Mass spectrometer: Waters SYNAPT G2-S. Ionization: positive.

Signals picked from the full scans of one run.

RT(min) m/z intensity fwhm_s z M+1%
8.90 754.530 1.6e3 7 1 37
8.90 812.441 1.5e3 33 1 47
8.90 427.246 1.2e3 8 - -
8.90 429.259 1.1e3 4 - -
8.90 337.274 7.2e2 10 - -
8.90 492.365 5.5e2 5 - -
8.92 730.567 1.7e3 6 1 31
8.92 908.697 9.1e2 5 - -
8.92 710.504 7.6e2 8 - -
8.92 326.378 6.6e2 9 - -
8.92 812.575 5.5e2 5 - -
8.92 397.377 3.5e2 11 - -
8.92 583.409 3.5e2 10 - -
8.94 311.256 6.3e3 6 1 18
8.94 812.446 1.5e3 12 - -
8.94 327.230 8.6e2 7 - -
8.94 133.064 6.9e2 9 - -
8.94 878.643 6.4e2 6 - -
8.94 768.544 5.7e2 6 1 69
8.94 313.184 4.6e2 26 - -
8.94 621.359 4.4e2 20 - -
8.95 790.589 1.6e3 3 1 55
8.95 680.493 1.3e3 7 1 43
8.95 724.519 1.0e3 8 1 40
8.95 814.580 7.1e2 13 - -
8.95 566.390 5.7e2 19 - -
8.95 813.580 5.3e2 6 - -
8.95 519.333 5.2e2 3 - -
8.95 834.613 4.3e2 19 - -
8.95 509.328 4.0e2 15 - -
8.95 399.178 3.6e2 11 - -
8.95 307.263 3.5e2 8 - -
8.97 746.561 2.3e3 3 1 46
8.97 636.466 1.1e3 6 - -
8.97 357.147 7.7e2 10 - -
8.97 510.395 7.4e2 7 - -
8.97 952.727 6.0e2 19 - -
8.97 553.374 4.7e2 4 - -
8.97 817.394 4.3e2 15 - -
8.99 702.535 3.7e3 4 - -
8.99 371.256 8.9e2 9 - -
8.99 131.064 6.8e2 17 - -
8.99 597.397 6.8e2 4 - -
8.99 441.301 6.4e2 10 - -
8.99 768.548 5.8e2 5 - -
8.99 818.601 5.2e2 22 - -
8.99 356.287 4.4e2 36 - -
8.99 575.413 4.4e2 5 - -
8.99 732.556 4.0e2 10 - -
8.99 619.442 4.0e2 8 - -
9.01 658.509 4.5e3 4 1 31
9.01 464.357 2.0e3 4 - -
9.01 319.285 1.5e3 9 1 22
9.01 443.220 9.9e2 5 - -
9.01 578.436 8.1e2 4 - -
9.01 373.121 6.4e2 10 - -
9.01 506.321 4.4e2 12 - -
9.01 389.094 3.6e2 16 - -
9.02 570.457 6.0e3 4 1 36
9.02 614.484 4.6e3 4 1 40
9.02 256.264 4.5e3 6 - -
9.02 459.179 1.1e3 7 - -
9.02 385.291 8.5e2 13 - -
9.02 380.337 7.4e2 10 - -
9.02 550.417 6.5e2 10 - -
9.02 818.619 5.3e2 11 - -
9.02 663.457 5.2e2 16 - -
9.02 399.250 4.9e2 21 - -
9.02 512.378 4.8e2 12 - -
9.02 425.409 4.6e2 15 - -
9.02 709.412 4.1e2 15 - -
9.02 738.572 3.6e2 19 - -
9.04 644.494 1.3e3 8 1 33
9.04 509.406 1.0e3 7 - -
9.04 638.385 6.2e2 10 - -
9.04 457.231 6.1e2 16 - -
9.04 688.517 6.0e2 13 - -
9.04 337.106 4.2e2 14 - -
9.04 577.371 4.0e2 5 - -
9.06 438.378 4.4e3 4 - -
9.06 311.256 3.1e3 4 - -
9.06 397.378 2.8e3 5 - -
9.06 465.378 2.7e3 5 1 32
9.06 556.441 2.6e3 9 1 34
9.06 171.138 2.3e3 5 - -
9.06 355.283 2.1e3 9 - -
9.06 333.300 1.9e3 5 - -
9.06 151.097 1.8e3 7 - -
9.06 600.467 1.6e3 9 1 44
9.06 399.308 1.1e3 8 - -
9.06 195.123 1.1e3 9 - -
9.06 443.333 9.5e2 6 - -
9.06 415.280 9.4e2 5 - -
9.06 459.307 9.0e2 6 - -
9.06 469.392 8.7e2 8 - -
9.06 371.256 8.6e2 4 - -
9.06 882.685 6.8e2 13 - -
9.06 337.272 6.3e2 14 - -
9.06 838.654 5.7e2 6 - -
9.06 517.370 3.6e2 8 - -
9.07 720.302 1.2e3 3 - -
9.07 437.288 1.2e3 6 - -
9.07 473.343 7.9e2 8 1 31
9.07 823.322 6.1e2 7 - -
9.07 533.346 5.2e2 11 - -
9.07 633.505 4.8e2 37 - -
9.07 840.288 3.9e2 16 - -
9.07 522.383 3.6e2 15 - -
9.09 270.279 5.8e3 4 - -
9.09 512.415 3.4e3 9 1 29
9.09 340.394 2.2e3 5 1 27
9.09 788.611 1.5e3 5 1 75
9.09 451.362 1.0e3 8 - -
9.09 480.329 9.1e2 8 - -
9.09 539.378 8.0e2 38 - -
9.09 408.335 5.1e2 8 - -
9.09 533.305 5.0e2 14 - -
9.09 194.117 4.3e2 15 - -
9.09 217.106 3.5e2 26 - -
9.11 547.231 3.5e3 5 - -
9.11 468.389 3.1e3 10 - -
9.11 503.204 2.7e3 9 - -
9.11 363.311 2.6e3 13 - -
9.11 531.257 2.5e3 8 - -
9.11 424.363 2.5e3 10 - -
9.11 407.337 2.3e3 11 1 36
9.11 445.293 1.9e3 4 - -
9.11 591.256 1.8e3 8 1 28
9.11 282.279 1.5e3 4 - -
9.11 489.318 1.4e3 8 - -
9.11 401.266 1.2e3 8 - -
9.11 575.283 1.1e3 7 - -
9.11 544.458 1.1e3 6 1 35
9.11 563.204 1.1e3 5 - -
9.11 395.206 1.1e3 23 - -
9.11 691.510 8.5e2 9 - -
9.11 732.517 7.8e2 6 1 63
9.11 635.284 7.7e2 7 - -
9.11 607.231 7.7e2 5 - -
9.11 484.253 5.9e2 35 - -
9.11 423.242 5.6e2 7 - -
9.11 549.227 5.0e2 9 - -
9.11 149.024 4.6e2 13 - -
9.11 495.388 4.6e2 12 - -
9.11 457.292 4.4e2 22 - -
9.11 619.309 3.7e2 7 - -
9.11 467.227 3.5e2 14 - -
9.13 483.178 2.5e3 5 1 21
9.13 814.573 2.3e3 3 1 38
9.13 467.204 2.2e3 6 - -
9.13 279.093 2.2e3 262 - -
9.13 544.454 1.3e3 8 1 30
9.13 325.211 1.2e3 6 - -
9.13 445.223 1.2e3 6 - -
9.13 818.607 1.2e3 10 - -
9.13 327.253 1.2e3 5 - -
9.13 535.251 1.1e3 8 - -
9.13 443.205 1.0e3 5 - -
9.13 429.318 9.9e2 10 - -
9.13 830.548 9.3e2 7 - -
9.13 516.426 8.6e2 9 - -
9.13 339.158 8.6e2 10 - -
9.13 461.195 7.8e2 9 - -
9.13 499.154 7.3e2 7 - -
9.13 550.432 6.5e2 7 - -
9.13 104.071 5.5e2 10 - -
9.13 686.557 5.1e2 10 - -
9.13 198.991 4.6e2 6 - -
9.13 494.352 4.0e2 23 - -
9.13 794.721 4.0e2 15 - -
9.13 883.690 3.9e2 18 - -
9.14 451.302 1.1e3 5 - -
9.14 313.274 9.9e2 32 - -
9.14 376.319 9.2e2 8 - -
9.14 952.730 8.9e2 13 - -
9.14 355.132 8.3e2 10 - -
9.14 399.252 7.4e2 6 - -
9.14 350.255 6.3e2 36 - -
9.14 495.352 6.2e2 30 - -
9.14 449.267 5.9e2 12 - -
9.14 794.628 5.9e2 8 - -
9.14 467.275 5.4e2 16 - -
9.14 607.463 4.8e2 7 - -
9.14 479.274 4.4e2 7 - -
9.14 577.442 4.0e2 14 - -
9.17 908.703 1.5e3 33 1 64
9.17 357.211 1.5e3 8 - -
9.17 732.507 1.1e3 18 - -
9.17 591.218 9.0e2 22 1 47
9.17 489.288 7.7e2 37 - -
9.17 386.398 7.6e2 4 - -
9.17 649.479 5.8e2 17 - -
9.17 614.475 5.6e2 13 - -
9.17 594.369 5.5e2 28 - -
9.17 727.544 5.4e2 8 - -
9.17 335.168 4.8e2 26 - -
9.17 393.297 4.3e2 19 - -
9.17 540.382 3.6e2 10 - -
9.19 521.380 1.7e3 29 1 35
9.19 509.322 7.6e2 17 - -
9.19 371.103 6.4e2 13 - -
9.19 341.245 6.1e2 5 - -
9.19 575.242 4.5e2 15 - -
9.19 787.677 4.1e2 10 - -
9.19 569.382 4.0e2 7 - -
9.19 282.280 3.6e2 10 - -
9.21 325.271 2.3e3 6 - -
9.21 838.661 1.1e3 17 - -
9.21 462.290 7.5e2 33 - -
9.21 575.103 6.6e2 18 - -
9.21 876.623 6.6e2 4 - -
9.21 151.098 5.0e2 11 - -
9.21 829.678 3.5e2 9 - -
9.22 804.601 2.2e3 5 - -
9.22 788.572 2.0e3 8 1 37
9.22 832.599 1.2e3 5 1 37
9.22 387.136 9.4e2 6 - -
9.22 719.521 7.3e2 22 1 38
9.22 266.172 5.8e2 11 - -
9.22 761.570 5.6e2 7 1 59
9.22 765.478 5.5e2 6 - -
9.22 953.736 4.6e2 23 - -
9.24 760.577 3.4e3 7 - -
9.24 700.519 2.9e3 8 1 56
9.24 744.546 2.5e3 7 1 45
9.24 381.276 1.0e3 4 - -
9.24 371.163 8.4e2 8 - -
9.24 441.321 7.2e2 12 - -
9.24 397.250 6.1e2 7 - -
9.24 823.315 5.8e2 17 - -
9.24 337.104 4.0e2 25 - -
9.26 672.525 5.0e3 3 - -
9.26 716.551 3.6e3 4 1 42
9.26 656.493 3.5e3 8 1 37
9.26 846.651 1.5e3 5 1 66
9.26 902.640 1.5e3 8 1 81
9.26 946.668 7.5e2 6 1 52
9.26 839.660 5.6e2 37 - -
9.26 507.388 4.2e2 5 - -
9.26 627.434 4.1e2 4 - -
9.26 403.110 4.0e2 9 - -
9.27 858.616 3.3e3 6 1 55
9.27 612.467 2.0e3 7 1 53
9.27 283.263 1.8e3 7 1 16
9.27 568.441 1.2e3 7 - -
9.27 589.370 1.2e3 4 - -
9.27 458.471 1.2e3 4 - -
9.27 529.370 1.1e3 4 - -
9.27 902.646 9.8e2 10 - -
9.27 545.344 9.4e2 4 - -
9.27 551.415 8.8e2 10 - -
9.27 595.442 8.7e2 7 - -
9.27 703.545 6.3e2 22 - -
9.27 617.424 6.0e2 4 - -
9.27 866.682 5.7e2 10 - -
9.27 661.449 5.5e2 7 - -
9.27 882.690 4.4e2 17 - -
9.27 753.540 3.9e2 8 - -
9.27 797.567 3.7e2 6 - -
9.29 814.588 5.5e3 7 1 49
9.29 864.677 2.3e3 27 - -
9.29 250.178 1.4e3 4 - -
9.29 573.396 1.1e3 4 - -
9.29 633.395 8.8e2 7 - -
9.29 522.382 6.8e2 29 - -
9.29 424.282 6.3e2 7 - -
9.29 909.695 5.7e2 9 - -
9.29 733.506 5.5e2 9 - -
9.29 665.387 5.5e2 16 - -
9.29 639.462 5.3e2 9 - -
9.29 754.539 4.3e2 6 - -
9.29 813.595 3.8e2 11 - -
9.29 842.585 3.7e2 31 - -
9.31 540.446 7.0e3 4 1 33
9.31 496.420 6.8e3 3 1 41
9.31 479.393 2.5e3 3 - -
9.31 747.464 1.8e3 6 1 27
9.31 791.491 1.0e3 7 1 57
9.31 709.508 9.7e2 6 1 57
9.31 835.514 7.1e2 9 - -
9.31 668.494 7.0e2 4 - -
9.31 753.532 5.3e2 4 - -
9.31 636.483 5.2e2 7 2 62
9.31 677.487 4.3e2 10 - -
9.31 841.585 4.2e2 12 - -
9.31 705.496 3.8e2 10 - -
9.31 596.463 3.7e2 5 - -
9.33 435.367 5.8e3 4 - -
9.33 555.385 4.5e3 4 - -
9.33 309.279 4.4e3 8 1 21
9.33 452.393 4.4e3 4 - -
9.33 594.457 4.1e3 7 - -
9.33 347.315 3.1e3 3 - -
9.33 325.272 2.9e3 4 - -
9.33 571.359 2.7e3 5 - -
9.33 703.438 2.4e3 5 1 31
9.33 533.404 1.8e3 4 1 40
9.33 511.361 1.7e3 5 1 30
9.33 151.096 1.4e3 5 - -
9.33 550.431 1.3e3 8 1 35
9.33 687.466 1.1e3 9 - -
9.33 731.494 9.0e2 7 - -
9.33 658.512 7.7e2 3 - -
9.33 550.342 6.6e2 48 - -
9.33 636.471 6.5e2 5 2 49
9.34 599.412 4.0e3 4 1 36
9.34 615.386 3.5e3 5 1 41
9.34 577.430 3.5e3 6 1 39
9.34 659.412 3.4e3 6 1 31
9.34 621.456 2.6e3 6 1 30
9.34 643.439 2.3e3 4 - -
9.34 665.482 1.8e3 5 - -
9.34 865.681 1.3e3 19 - -
9.34 263.237 8.1e2 15 - -
9.34 614.482 7.9e2 15 - -
9.34 439.221 6.9e2 14 - -
9.34 469.330 4.5e2 23 - -
9.34 839.667 4.1e2 16 - -
9.34 885.604 3.6e2 18 1 61
9.34 1053.825 3.5e2 9 - -
9.34 399.157 3.4e2 7 - -
9.36 417.240 9.3e2 15 - -
9.36 565.311 4.9e2 8 - -
9.36 733.516 4.6e2 13 - -
9.36 155.011 4.1e2 51 - -
9.36 678.480 3.9e2 17 - -
9.39 794.637 9.4e2 19 1 51
9.39 550.407 6.0e2 7 - -
9.39 677.473 5.6e2 19 - -
9.39 469.352 5.3e2 11 - -
9.39 794.599 4.4e2 46 - -
9.39 661.500 4.0e2 18 - -
9.41 904.695 1.5e3 5 1 63
9.41 401.237 9.0e2 45 - -
9.41 813.610 3.6e2 13 - -
9.41 489.280 3.5e2 8 - -
9.41 496.354 3.5e2 20 - -
9.41 424.362 3.5e2 11 - -
9.44 516.425 1.6e3 7 - -
9.44 544.456 1.6e3 8 - -
9.44 327.253 1.5e3 9 - -
9.44 803.653 1.3e3 9 - -
9.44 236.168 9.5e2 10 - -
9.44 794.724 8.5e2 8 - -
9.44 670.507 8.3e2 4 - -
9.44 660.469 8.3e2 4 - -
9.44 829.663 8.2e2 22 - -
9.44 665.424 7.1e2 8 - -
9.44 705.544 6.8e2 9 - -
9.44 842.671 6.1e2 13 - -
9.44 818.360 6.0e2 11 - -
9.44 677.506 5.9e2 8 - -
9.44 280.097 5.4e2 64 - -
9.44 808.736 5.3e2 8 - -
9.44 768.705 5.0e2 11 - -
9.44 149.023 5.0e2 7 - -
9.44 523.471 4.9e2 21 - -
9.44 870.741 4.6e2 8 - -
9.44 813.693 4.4e2 13 - -
9.44 733.560 4.2e2 11 - -
9.44 379.193 4.2e2 58 - -
9.44 773.659 4.1e2 9 - -
9.44 785.601 3.6e2 9 - -
9.44 552.636 3.6e2 19 - -
9.44 1052.816 3.4e2 15 - -
9.44 867.685 3.4e2 59 - -
9.46 820.650 2.4e3 22 1 49
9.46 727.543 8.5e2 12 - -
9.46 566.388 8.4e2 20 1 35
9.46 839.290 7.1e2 21 1 52
9.46 812.443 5.9e2 24 - -
9.46 815.654 5.8e2 11 1 69
9.46 738.572 5.5e2 18 - -
9.46 919.712 4.9e2 12 - -
9.46 665.493 4.7e2 13 - -
9.46 400.416 4.7e2 5 - -
9.46 385.177 4.5e2 12 - -
9.47 481.293 1.1e3 8 1 37
9.47 862.649 9.2e2 5 - -
9.47 789.636 8.9e2 6 - -
9.47 712.610 6.3e2 11 - -
9.47 841.579 5.8e2 25 - -
9.47 717.504 5.5e2 25 - -
9.47 759.574 5.1e2 8 - -
9.47 635.494 5.0e2 12 - -
9.47 704.546 4.2e2 33 - -
9.47 694.543 3.9e2 44 - -
9.47 761.607 3.9e2 36 - -
9.47 801.638 3.7e2 23 - -
9.47 788.617 3.6e2 7 - -
9.49 283.264 1.7e3 8 - -
9.49 818.619 1.7e3 5 - -
9.49 814.571 1.6e3 10 - -
9.49 523.361 1.6e3 5 - -
9.49 821.647 1.1e3 7 1 39
9.49 483.368 8.4e2 9 - -
9.49 594.369 7.8e2 17 - -
9.49 777.628 7.7e2 13 1 36
9.49 612.468 7.4e2 6 - -
9.49 583.404 7.1e2 16 - -
